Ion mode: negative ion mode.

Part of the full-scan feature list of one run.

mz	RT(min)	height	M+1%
190.881	4.32	2.0e1	-
187.884	4.34	1.8e1	-
184.887	4.34	1.3e1	-
218.822	4.35	2.1e1	-
101.962	4.35	1.3e1	-
564.689	4.37	2.2e1	-
450.659	4.37	1.9e1	-
146.932	4.37	1.4e1	-
242.856	4.39	2.6e1	-
324.738	4.39	1.0e1	-
368.714	4.40	2.0e1	-
502.611	4.40	1.4e1	-
372.710	4.42	1.3e1	-
431.790	4.42	9.1e0	-
166.885	4.44	2.0e1	-
192.882	4.44	1.4e1	-
309.776	4.46	2.5e1	-
247.931	4.46	2.1e1	-
320.735	4.46	1.6e1	-
602.587	4.49	1.2e1	-
217.822	4.51	2.1e1	-
187.879	4.51	1.7e1	-
270.856	4.52	2.6e1	-
429.788	4.52	2.6e1	-
401.801	4.52	2.4e1	-
145.892	4.52	2.2e1	-
218.823	4.52	2.2e1	-
234.865	4.52	1.7e1	-
188.882	4.52	1.6e1	-
137.004	4.56	2.5e1	-
220.817	4.56	1.9e1	-
116.925	4.57	2.1e1	-
236.864	4.57	1.3e1	-
190.884	4.63	2.4e1	-
361.701	4.63	2.0e1	-
188.879	4.66	1.4e1	-
356.723	4.68	1.7e1	-
455.671	4.68	1.7e1	-
163.884	4.68	1.7e1	-
370.720	4.68	1.6e1	-
